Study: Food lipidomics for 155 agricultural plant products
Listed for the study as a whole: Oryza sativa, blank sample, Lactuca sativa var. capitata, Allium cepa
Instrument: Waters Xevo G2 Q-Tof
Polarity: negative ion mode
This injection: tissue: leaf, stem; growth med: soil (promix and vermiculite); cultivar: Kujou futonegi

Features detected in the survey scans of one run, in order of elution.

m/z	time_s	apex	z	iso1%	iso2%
695.461	118	4.2e2	-	-	-
261.891	119	4.3e2	-	-	-
322.717	119	4.2e2	-	-	-
671.477	119	2.7e2	-	-	-
668.405	119	2.2e2	-	-	-
670.458	119	3.8e2	-	-	-
106.042	119	3.7e2	-	-	-
299.006	119	2.0e2	-	-	-
197.807	120	6.5e2	-	-	-
162.841	120	4.6e2	-	-	-
257.822	120	5.0e2	-	-	-
197.811	120	4.3e2	-	-	-
695.470	120	3.3e2	-	-	-
322.714	121	2.6e2	-	-	-
164.836	121	2.5e2	-	-	-
199.809	121	2.3e2	-	-	-
725.406	121	3.9e2	-	-	-
324.714	121	2.8e2	-	-	-
160.843	122	2.8e2	-	-	-
144.927	122	2.2e2	-	-	-
691.435	122	3.7e2	-	-	-
137.036	122	2.0e2	-	-	-
695.460	122	2.9e2	-	-	-
132.868	122	2.3e2	-	-	-
703.381	123	2.9e2	-	-	-
261.895	123	5.5e2	-	-	-
162.840	123	4.8e2	-	-	-
142.883	123	2.1e2	-	-	-
303.939	123	2.9e2	-	-	-
210.952	123	2.9e2	-	-	-
199.807	123	2.8e2	-	-	-
160.839	124	6.6e2	-	-	-
182.836	124	4.2e2	-	-	-
655.200	124	2.8e2	-	-	-
320.712	124	3.3e2	-	-	-
158.977	125	5.6e2	-	-	-
257.818	125	4.6e2	-	-	-
144.880	125	4.5e2	-	-	-
299.864	125	3.5e2	-	-	-
194.082	125	2.1e2	-	-	-
341.056	125	2.6e2	-	-	-
182.836	126	2.4e2	-	-	-
169.871	126	2.8e2	-	-	-
261.895	126	5.5e2	-	-	-
691.452	126	2.8e2	-	-	-
132.871	126	2.3e2	-	-	-
223.838	127	2.3e2	-	-	-
693.458	127	2.2e2	-	-	-
305.936	127	2.1e2	-	-	-
261.890	127	5.5e2	-	-	-
195.811	127	4.9e2	-	-	-
197.811	127	7.7e2	-	-	-
255.820	127	6.6e2	-	-	-
322.712	127	3.0e2	-	-	-
263.889	127	4.3e2	-	-	-
297.873	127	3.2e2	-	-	-
697.488	127	2.5e2	-	-	-
663.435	128	2.3e2	-	-	-
261.992	128	2.5e2	-	-	-
602.344	128	4.2e2	-	-	-
551.358	128	3.7e2	-	-	-
142.880	128	2.5e2	-	-	-
624.379	128	2.4e2	-	-	-
662.335	129	5.6e2	-	-	-
124.047	130	2.4e2	-	-	-
171.138	130	2.0e2	-	-	-
601.350	130	4.6e2	-	-	-
678.366	130	2.2e2	-	-	-
195.815	131	4.1e2	-	-	-
678.380	131	2.0e2	-	-	-
1175.732	131	2.0e2	1	52	-
142.885	132	2.8e2	-	-	-
724.340	132	2.8e2	-	-	-
134.038	132	1.9e2	-	-	-
726.351	133	2.2e2	-	-	-
401.085	133	5.5e2	-	-	-
650.397	133	3.4e2	-	-	-
199.803	133	3.6e2	-	-	-
116.925	133	2.6e2	-	-	-
693.451	133	2.2e2	-	-	-
199.807	133	3.1e2	-	-	-
627.366	133	3.0e2	-	-	-
697.486	134	2.7e2	-	-	-
153.869	134	1.9e2	-	-	-
255.825	134	5.3e2	-	-	-
341.051	134	4.8e2	-	-	-
320.718	134	3.8e2	-	-	-
124.049	134	2.6e2	-	-	-
160.843	134	3.5e2	-	-	-
257.822	135	7.3e2	-	-	-
695.457	135	4.0e2	-	-	-
134.868	135	2.4e2	-	-	-
160.839	135	3.9e2	-	-	-
101.934	135	2.9e2	-	-	-
303.941	135	1.9e2	-	-	-
299.865	136	4.8e2	-	-	-
116.928	136	4.2e2	-	-	-
195.808	136	4.0e2	-	-	-
660.427	136	6.4e2	1	37	-
144.883	136	3.9e2	-	-	-
322.715	136	2.8e2	-	-	-
223.839	136	2.6e2	-	-	-
255.820	136	4.5e2	-	-	-
671.466	137	4.2e2	-	-	-
812.496	137	2.3e2	-	-	-
142.883	138	2.9e2	-	-	-
158.972	139	8.0e2	-	-	-
197.806	139	7.9e2	-	-	-
611.380	139	5.5e2	-	-	-
629.384	139	3.2e2	-	-	-
297.869	139	2.0e2	-	-	-
669.447	140	5.0e2	-	-	-
199.803	140	4.9e2	-	-	-
322.716	140	3.2e2	-	-	-
200.861	140	1.9e2	-	-	-
746.461	140	2.7e2	-	-	-
695.475	140	4.8e2	-	-	-
160.841	140	3.2e2	-	-	-
197.808	141	4.8e2	-	-	-
137.017	141	2.6e2	-	-	-
676.429	141	4.2e2	-	-	-
223.835	141	2.8e2	-	-	-
261.892	142	5.4e2	-	-	-
693.457	142	4.0e2	-	-	-
106.041	142	2.1e2	-	-	-
671.475	142	4.6e2	-	-	-
695.464	142	4.6e2	-	-	-
670.457	142	3.7e2	-	-	-
101.935	142	3.2e2	-	-	-
849.516	142	2.6e2	-	-	-
277.216	143	4.0e2	-	-	-
144.923	143	4.7e2	-	-	-
693.456	143	3.1e2	-	-	-
106.037	143	2.4e2	-	-	-
671.461	144	7.0e2	-	-	-
297.871	144	2.2e2	-	-	-
257.818	144	4.2e2	-	-	-
695.471	144	4.1e2	-	-	-
162.840	144	3.9e2	-	-	-
223.844	144	2.1e2	-	-	-
124.054	144	1.9e2	-	-	-
635.386	145	5.5e2	-	-	-
662.411	145	3.4e2	-	-	-
610.368	145	3.2e2	-	-	-
101.932	145	2.7e2	-	-	-
259.811	145	2.5e2	-	-	-
199.804	145	3.6e2	-	-	-
782.457	146	6.8e2	-	-	-
672.468	146	4.7e2	-	-	-
263.891	146	4.1e2	-	-	-
195.811	146	7.5e2	-	-	-
299.864	146	2.6e2	-	-	-
222.842	146	2.4e2	-	-	-
206.973	146	2.1e2	-	-	-
760.256	146	2.1e2	-	-	-
200.858	147	2.7e2	-	-	-
692.441	147	2.4e2	-	-	-
695.465	147	5.0e2	-	-	-
322.716	147	3.4e2	-	-	-
130.042	147	2.1e2	-	-	-
142.879	148	2.8e2	-	-	-
137.011	148	2.1e2	-	-	-
210.949	148	2.0e2	-	-	-
144.923	149	3.9e2	-	-	-
691.434	149	3.2e2	-	-	-
748.468	149	4.6e2	-	-	-
144.884	149	2.8e2	-	-	-
646.420	150	6.7e2	-	-	-
160.845	150	4.1e2	-	-	-
174.952	150	2.2e2	-	-	-
263.891	150	4.7e2	-	-	-
844.420	150	2.6e2	-	-	-
671.473	150	6.1e2	-	-	-
257.822	150	4.3e2	-	-	-
106.038	150	2.3e2	-	-	-
669.450	151	4.5e2	-	-	-
671.463	151	7.6e2	-	-	-
255.820	152	5.8e2	-	-	-
123.055	152	4.2e2	-	-	-
636.405	152	6.0e2	-	-	-
322.705	152	3.8e2	-	-	-
760.259	152	2.5e2	-	-	-
646.428	153	5.7e2	-	-	-
637.381	153	3.9e2	-	-	-
697.484	153	2.7e2	-	-	-
638.376	153	2.6e2	-	-	-
142.880	153	2.2e2	-	-	-
257.819	153	4.2e2	-	-	-
669.439	153	3.6e2	-	-	-
722.464	153	3.3e2	-	-	-
696.481	154	3.8e2	-	-	-
755.442	154	2.4e2	-	-	-
144.882	154	4.3e2	-	-	-
199.806	154	4.6e2	-	-	-
663.422	154	3.4e2	-	-	-
159.977	154	2.6e2	-	-	-
699.490	155	2.1e2	-	-	-
695.468	155	6.8e2	-	-	-
732.385	155	4.2e2	-	-	-
872.543	155	4.8e2	-	-	-
